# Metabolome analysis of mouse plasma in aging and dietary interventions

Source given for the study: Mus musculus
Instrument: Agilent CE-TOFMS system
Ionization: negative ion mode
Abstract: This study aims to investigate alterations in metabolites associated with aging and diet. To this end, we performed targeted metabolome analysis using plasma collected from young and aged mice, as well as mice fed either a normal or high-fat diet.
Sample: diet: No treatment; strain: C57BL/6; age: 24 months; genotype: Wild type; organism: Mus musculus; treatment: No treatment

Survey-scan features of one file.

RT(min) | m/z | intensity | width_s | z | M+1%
13.01 | 91.037 | 1.7e3 | 7 | - | -
13.03 | 118.756 | 1.7e3 | 7 | - | -
13.03 | 137.044 | 1.7e3 | 3 | - | -
13.04 | 59.820 | 1.0e4 | 7 | - | -
13.04 | 120.518 | 4.1e3 | 6 | - | -
13.04 | 121.177 | 2.5e3 | 3 | - | -
13.04 | 144.997 | 1.8e3 | 31 | - | -
13.05 | 61.127 | 2.6e3 | 5 | - | -
13.05 | 60.946 | 2.6e3 | 9 | - | -
13.07 | 121.651 | 1.6e3 | 7 | - | -
13.08 | 60.764 | 3.1e3 | 13 | - | -
13.09 | 59.860 | 9.1e3 | 7 | - | -
13.09 | 121.305 | 2.1e3 | 9 | - | -
13.09 | 118.864 | 1.7e3 | 7 | - | -
13.09 | 61.747 | 1.6e3 | 4 | - | -
13.10 | 92.134 | 9.8e3 | 11 | - | -
13.10 | 58.942 | 4.7e3 | 9 | - | -
13.10 | 60.587 | 3.6e3 | 3 | - | -
13.10 | 61.565 | 1.7e3 | 9 | - | -
13.10 | 61.660 | 1.6e3 | 6 | - | -
13.11 | 60.122 | 9.0e3 | 3 | - | -
13.11 | 60.167 | 6.9e3 | 6 | - | -
13.11 | 61.377 | 2.0e3 | 5 | - | -
13.11 | 92.471 | 1.9e3 | 5 | - | -
13.13 | 120.244 | 5.9e3 | 8 | - | -
13.13 | 118.364 | 2.0e3 | 7 | - | -
13.13 | 61.702 | 1.5e3 | 5 | - | -
13.14 | 120.174 | 7.9e3 | 17 | - | -
13.14 | 120.467 | 4.4e3 | 5 | - | -
13.15 | 121.209 | 2.3e3 | 8 | - | -
13.17 | 171.005 | 3.8e3 | 5 | - | -
13.18 | 60.275 | 5.9e3 | 5 | - | -
13.18 | 60.855 | 2.6e3 | 4 | - | -
13.18 | 120.972 | 2.4e3 | 7 | - | -
13.18 | 194.989 | 1.7e3 | 11 | - | -
13.18 | 294.982 | 1.5e3 | 94 | - | -
13.19 | 61.091 | 3.3e3 | 28 | - | -
13.19 | 77.024 | 1.6e3 | 13 | - | -
13.20 | 120.768 | 3.1e3 | 6 | - | -
13.20 | 92.280 | 3.1e3 | 5 | - | -
13.20 | 118.642 | 1.7e3 | 6 | - | -
13.21 | 60.089 | 1.0e4 | 5 | - | -
13.21 | 118.402 | 2.1e3 | 5 | - | -
13.23 | 60.610 | 3.5e3 | 7 | - | -
13.23 | 61.113 | 2.7e3 | 5 | - | -
13.23 | 60.882 | 2.6e3 | 6 | - | -
13.24 | 58.884 | 4.2e3 | 5 | - | -
13.24 | 187.101 | 2.1e3 | 3 | - | -
13.25 | 62.028 | 2.4e3 | 5 | - | -
13.25 | 144.992 | 1.9e3 | 19 | - | -
13.26 | 61.419 | 1.9e3 | 7 | - | -
13.28 | 92.214 | 3.7e3 | 8 | - | -
13.28 | 124.036 | 2.1e3 | 31 | - | -
13.29 | 59.910 | 8.2e3 | 5 | - | -
13.29 | 60.275 | 5.5e3 | 4 | - | -
13.29 | 120.448 | 4.4e3 | 9 | - | -
13.30 | 60.130 | 8.5e3 | 5 | - | -
13.30 | 61.437 | 2.0e3 | 8 | - | -
13.30 | 121.510 | 1.8e3 | 9 | - | -
13.30 | 150.044 | 1.6e3 | 94 | - | -
13.32 | 60.864 | 2.7e3 | 7 | - | -
13.32 | 118.705 | 1.6e3 | 5 | - | -
13.32 | 61.624 | 1.6e3 | 5 | - | -
13.32 | 62.077 | 1.5e3 | 5 | - | -
13.34 | 118.832 | 1.9e3 | 12 | - | -
13.35 | 119.785 | 9.6e3 | 4 | - | -
13.35 | 121.458 | 1.9e3 | 5 | - | -
13.36 | 60.167 | 7.3e3 | 10 | - | -
13.36 | 92.314 | 2.9e3 | 12 | - | -
13.37 | 58.670 | 4.1e3 | 7 | - | -
13.37 | 118.268 | 2.1e3 | 3 | - | -
13.38 | 60.809 | 2.8e3 | 4 | - | -
13.40 | 58.942 | 4.7e3 | 5 | - | -
13.40 | 60.560 | 3.8e3 | 7 | - | -
13.40 | 60.837 | 2.8e3 | 7 | - | -
13.40 | 61.368 | 2.0e3 | 10 | - | -
13.40 | 123.994 | 2.0e3 | 5 | - | -
13.40 | 106.018 | 1.8e3 | 9 | - | -
13.42 | 121.356 | 2.2e3 | 6 | - | -
13.42 | 118.465 | 2.0e3 | 9 | - | -
13.42 | 92.482 | 1.9e3 | 9 | - | -
13.43 | 120.359 | 4.9e3 | 5 | - | -
13.43 | 61.309 | 2.1e3 | 8 | - | -
13.44 | 118.985 | 1.8e3 | 5 | - | -
13.44 | 118.959 | 1.7e3 | 3 | - | -
13.45 | 121.440 | 1.9e3 | 5 | - | -
13.46 | 58.973 | 4.3e3 | 18 | - | -
13.46 | 121.215 | 2.4e3 | 6 | - | -
13.46 | 118.180 | 2.1e3 | 7 | - | -
13.46 | 91.037 | 1.9e3 | 7 | - | -
13.47 | 119.689 | 1.2e4 | 5 | - | -
13.47 | 118.427 | 2.0e3 | 5 | - | -
13.47 | 137.044 | 1.7e3 | 34 | - | -
13.48 | 92.148 | 9.3e3 | 6 | - | -
13.49 | 60.113 | 8.9e3 | 6 | - | -
13.49 | 122.038 | 2.8e3 | 7 | - | -
13.49 | 60.945 | 2.6e3 | 11 | - | -
13.50 | 60.284 | 5.4e3 | 4 | - | -
13.50 | 60.628 | 3.6e3 | 6 | - | -
13.50 | 92.270 | 3.1e3 | 8 | - | -
13.50 | 61.455 | 1.8e3 | 5 | - | -
13.52 | 123.994 | 2.0e3 | 3 | - | -
13.52 | 61.592 | 1.7e3 | 9 | - | -
13.53 | 60.311 | 5.3e3 | 7 | - | -
13.53 | 91.034 | 1.6e3 | 3 | - | -
13.54 | 124.032 | 2.1e3 | 5 | - | -
13.54 | 106.022 | 1.7e3 | 5 | - | -
13.55 | 60.185 | 7.1e3 | 14 | - | -
13.55 | 58.968 | 4.5e3 | 4 | - | -
13.55 | 92.214 | 3.9e3 | 7 | - | -
13.55 | 120.780 | 2.9e3 | 4 | - | -
13.55 | 121.273 | 2.3e3 | 7 | - | -
13.55 | 144.992 | 1.9e3 | 6 | - | -
13.56 | 60.746 | 3.1e3 | 7 | - | -
13.56 | 118.870 | 1.7e3 | 6 | - | -
13.56 | 194.989 | 1.6e3 | 3 | - | -
13.57 | 121.318 | 2.1e3 | 3 | - | -
13.58 | 121.793 | 1.5e3 | 8 | - | -
13.60 | 60.262 | 6.0e3 | 3 | - | -
13.60 | 152.060 | 2.0e3 | 100 | - | -
13.62 | 92.163 | 4.7e3 | 5 | - | -
13.62 | 92.192 | 4.2e3 | 23 | - | -
13.62 | 123.990 | 2.0e3 | 15 | - | -
13.62 | 61.542 | 1.7e3 | 7 | - | -
13.62 | 61.793 | 1.5e3 | 7 | - | -
13.63 | 194.984 | 2.0e3 | 6 | - | -
13.63 | 121.388 | 2.0e3 | 6 | - | -
13.65 | 58.919 | 4.0e3 | 7 | - | -
13.65 | 120.959 | 2.6e3 | 8 | - | -
13.66 | 59.979 | 1.3e4 | 5 | - | -
13.66 | 61.953 | 1.5e3 | 5 | - | -
13.66 | 62.067 | 1.5e3 | 4 | - | -
13.67 | 61.091 | 3.3e3 | 17 | - | -
13.67 | 120.921 | 2.7e3 | 5 | - | -
13.67 | 118.630 | 1.8e3 | 7 | - | -
13.68 | 59.879 | 8.5e3 | 7 | - | -
13.68 | 120.576 | 3.5e3 | 8 | - | -
13.68 | 61.118 | 2.8e3 | 7 | - | -
13.68 | 61.241 | 2.3e3 | 5 | - | -
13.68 | 61.670 | 1.7e3 | 6 | - | -
13.69 | 60.203 | 6.7e3 | 8 | - | -
13.69 | 58.803 | 4.3e3 | 4 | - | -
13.69 | 60.718 | 3.3e3 | 6 | - | -
13.69 | 120.998 | 2.5e3 | 5 | - | -
13.69 | 61.428 | 1.9e3 | 7 | - | -
13.69 | 61.871 | 1.5e3 | 3 | - | -
13.70 | 59.789 | 1.0e4 | 5 | - | -
13.72 | 121.420 | 2.1e3 | 8 | - | -
13.72 | 61.501 | 1.8e3 | 6 | - | -
13.72 | 121.908 | 1.5e3 | 4 | - | -
13.73 | 120.205 | 7.6e3 | 7 | - | -
13.73 | 123.994 | 1.8e3 | 6 | - | -
13.73 | 61.775 | 1.6e3 | 5 | - | -
13.74 | 121.446 | 1.9e3 | 6 | - | -
13.74 | 94.992 | 1.6e3 | 28 | - | -
13.74 | 666.025 | 1.4e3 | 64 | - | -
13.75 | 58.968 | 4.6e3 | 7 | - | -
13.75 | 60.873 | 2.6e3 | 5 | - | -
13.75 | 61.583 | 1.7e3 | 10 | - | -
13.76 | 60.447 | 4.3e3 | 6 | - | -
13.76 | 58.768 | 4.1e3 | 4 | - | -
13.76 | 61.164 | 2.4e3 | 3 | - | -
13.76 | 118.863 | 1.8e3 | 7 | - | -
13.77 | 120.174 | 8.0e3 | 14 | - | -
13.77 | 119.989 | 6.5e3 | 8 | - | -
13.77 | 60.538 | 3.9e3 | 7 | - | -
13.77 | 122.052 | 2.9e3 | 5 | - | -
13.77 | 121.510 | 1.8e3 | 5 | - | -
13.79 | 194.984 | 2.1e3 | 23 | - | -
13.79 | 118.591 | 1.9e3 | 10 | - | -
13.79 | 137.049 | 1.8e3 | 5 | - | -
13.79 | 144.997 | 1.8e3 | 9 | - | -
13.80 | 92.594 | 1.5e3 | 6 | - | -
13.82 | 199.968 | 3.6e3 | 4 | - | -
13.82 | 61.419 | 1.9e3 | 7 | - | -
13.82 | 121.626 | 1.7e3 | 4 | - | -
13.83 | 60.185 | 6.7e3 | 28 | - | -
13.83 | 58.772 | 4.0e3 | 5 | - | -
13.83 | 124.036 | 2.0e3 | 11 | - | -
13.84 | 92.192 | 3.7e3 | 8 | - | -
13.84 | 60.655 | 3.4e3 | 4 | - | -
13.86 | 58.599 | 3.6e3 | 7 | - | -
13.86 | 61.533 | 1.7e3 | 5 | - | -
13.86 | 118.680 | 1.7e3 | 4 | - | -
13.88 | 59.744 | 1.2e4 | 7 | - | -
13.88 | 60.167 | 6.7e3 | 20 | - | -
13.88 | 120.308 | 5.2e3 | 4 | - | -
13.88 | 120.378 | 5.1e3 | 6 | - | -
13.88 | 92.214 | 3.5e3 | 6 | - | -
13.88 | 60.728 | 3.5e3 | 6 | - | -
13.88 | 120.837 | 2.9e3 | 5 | - | -
13.89 | 60.144 | 7.5e3 | 6 | - | -
13.89 | 92.315 | 2.6e3 | 5 | - | -
13.89 | 123.990 | 1.9e3 | 11 | - | -
13.91 | 60.660 | 3.6e3 | 5 | - | -
13.92 | 60.864 | 2.8e3 | 8 | - | -
13.92 | 144.992 | 1.8e3 | 11 | - | -
13.92 | 194.989 | 1.8e3 | 19 | - | -
13.93 | 229.013 | 1.2e4 | 3 | - | -
13.93 | 62.027 | 2.5e3 | 14 | - | -
